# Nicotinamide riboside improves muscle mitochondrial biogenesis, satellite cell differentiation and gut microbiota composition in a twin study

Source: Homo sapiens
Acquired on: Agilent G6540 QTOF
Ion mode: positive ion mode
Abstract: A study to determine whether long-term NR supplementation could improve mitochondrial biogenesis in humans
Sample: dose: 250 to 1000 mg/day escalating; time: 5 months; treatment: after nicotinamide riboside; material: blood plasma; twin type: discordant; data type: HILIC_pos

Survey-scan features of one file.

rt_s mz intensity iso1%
35 1016.519 4.9e2 -
35 532.296 1.6e3 -
35 181.133 1.1e3 -
35 1116.579 1.0e3 -
35 869.442 9.7e2 -
35 972.487 7.6e2 -
35 1418.715 7.3e2 -
35 1058.533 7.0e2 -
35 559.451 6.5e2 -
35 585.479 5.8e2 -
35 914.460 5.1e2 -
35 659.514 4.4e2 -
36 582.247 2.2e3 -
36 226.159 1.7e3 -
36 331.129 1.6e3 -
36 150.128 1.4e3 -
36 451.425 1.1e3 -
36 148.112 1.1e3 -
36 157.133 8.8e2 -
36 998.489 7.4e2 89
36 363.307 6.9e2 -
36 262.253 6.6e2 -
36 1102.553 6.4e2 -
36 565.566 6.3e2 -
36 1404.698 4.5e2 -
37 140.106 2.4e3 -
37 185.128 2.2e3 -
37 182.190 1.4e3 -
37 391.285 1.2e3 -
37 183.112 1.1e3 -
37 162.128 1.1e3 -
37 109.075 9.4e2 -
37 1032.522 7.9e2 -
37 340.197 6.6e2 -
37 1143.560 4.9e2 -
37 396.362 4.1e2 -
37 631.240 2.3e3 -
37 137.071 1.0e3 -
38 647.234 2.3e3 28
38 105.953 1.4e3 -
38 143.117 9.5e2 -
38 182.153 8.7e2 -
38 369.347 7.5e2 -
38 168.103 2.3e3 -
38 103.955 2.2e3 -
38 156.102 2.1e3 -
38 154.087 2.1e3 -
38 707.491 1.5e3 -
38 708.500 1.4e3 -
39 902.697 2.3e3 61
39 900.683 2.2e3 51
39 709.282 1.6e3 -
39 649.250 1.4e3 -
39 226.216 9.3e2 -
39 193.142 8.9e2 -
39 243.134 8.3e2 -
39 229.198 8.1e2 -
39 195.148 7.7e2 -
39 155.081 6.0e2 -
40 882.600 2.1e3 -
40 886.633 1.0e3 -
40 1535.167 2.1e3 -
41 448.343 9.8e2 -
42 166.063 1.5e3 -
43 422.326 2.4e3 32
43 520.332 2.2e3 -
43 564.359 2.0e3 -
43 388.255 1.8e3 -
43 344.229 1.7e3 -
43 690.544 1.3e3 -
43 256.174 6.1e2 -
43 1534.133 2.4e3 -
43 797.529 2.2e3 -
43 89.060 1.4e3 -
43 143.118 1.1e3 -
43 680.514 1.0e3 -
43 100.076 9.7e2 -
43 827.594 8.4e2 -
44 581.238 1.9e3 -
44 300.202 1.5e3 -
44 1484.098 1.4e3 62
44 823.635 1.3e3 -
44 1482.088 1.1e3 -
44 1559.140 9.3e2 -
45 172.133 2.1e3 -
45 599.392 1.8e3 -
45 727.546 1.4e3 -
45 213.099 1.0e3 -
45 1574.118 9.4e2 -
45 197.129 5.5e2 -
45 1522.088 2.3e3 -
45 820.525 1.6e3 56
45 1498.089 1.0e3 103
45 844.525 6.9e2 -
46 700.528 1.8e3 -
46 123.117 1.7e3 -
46 749.543 1.4e3 -
46 300.291 1.4e3 -
46 328.120 1.2e3 -
46 282.279 1.1e3 -
46 702.538 1.0e3 -
46 469.392 8.2e2 -
46 170.154 6.9e2 -
46 283.189 6.6e2 -
46 155.118 5.4e2 -
46 829.556 4.9e2 -
46 688.518 4.8e2 -
46 738.509 1.4e3 53
46 791.580 1.1e3 -
46 150.128 1.0e3 -
46 846.537 6.1e2 -
46 218.079 4.9e2 -
47 341.254 2.0e3 -
47 280.192 1.6e3 -
47 199.132 1.1e3 -
47 825.562 7.2e2 -
47 565.565 6.5e2 -
47 378.323 5.3e2 -
48 336.319 1.3e3 -
48 532.439 1.1e3 44
48 409.371 8.8e2 -
48 312.157 6.6e2 -
48 213.146 6.2e2 -
48 714.511 5.3e2 -
48 289.294 4.2e2 -
48 236.165 2.2e3 -
48 257.223 9.7e2 -
48 322.283 6.0e2 -
48 203.065 4.0e2 -
49 350.233 1.3e3 -
49 210.133 7.2e2 -
49 722.518 5.8e2 -
49 311.315 1.2e3 -
49 649.250 6.9e2 -
49 193.142 6.3e2 -
49 172.096 5.0e2 -
49 256.173 4.0e2 -
50 633.255 2.4e3 45
50 86.060 2.1e3 -
50 386.291 1.0e3 -
50 470.385 8.9e2 -
50 716.347 8.7e2 -
50 109.076 7.1e2 -
50 162.127 6.6e2 -
50 262.253 6.2e2 -
50 128.070 5.9e2 -
50 365.343 4.5e2 -
50 346.132 4.0e2 -
51 682.364 1.8e3 48
51 515.412 1.2e3 40
51 58.065 1.2e3 -
51 226.180 1.1e3 -
51 466.356 9.6e2 -
51 181.133 8.0e2 -
51 283.176 6.2e2 -
51 122.054 6.1e2 -
51 325.203 5.2e2 -
51 491.356 5.0e2 -
51 234.220 5.0e2 -
51 356.078 3.9e2 -
51 226.159 1.4e3 -
51 571.461 1.2e3 -
51 249.134 1.1e3 -
51 255.160 6.9e2 -
51 144.102 5.7e2 -
51 710.205 5.7e2 -
52 223.118 2.1e3 -
52 172.133 1.9e3 -
52 227.154 9.4e2 -
52 148.112 7.6e2 -
52 322.287 6.4e2 -
52 1360.842 5.6e2 -
52 230.175 5.3e2 -
52 145.986 5.3e2 -
52 213.196 5.0e2 -
52 384.274 4.8e2 -
52 200.166 4.4e2 -
52 308.295 2.3e3 -
52 138.092 2.2e3 -
52 266.175 2.1e3 -
52 288.290 1.9e3 -
52 1358.823 9.5e2 -
52 368.094 6.5e2 -
52 172.170 4.9e2 -
53 775.575 1.5e3 -
53 444.368 1.3e3 43
53 299.140 1.0e3 -
53 203.063 7.3e2 -
53 363.307 7.1e2 -
53 440.385 6.1e2 -
53 717.539 5.4e2 -
54 435.234 1.4e3 -
54 527.434 1.2e3 -
54 537.535 1.2e3 -
54 363.310 7.4e2 -
54 171.150 6.7e2 -
54 137.114 6.5e2 -
54 340.352 5.9e2 -
54 141.100 5.8e2 -
54 209.092 5.4e2 -
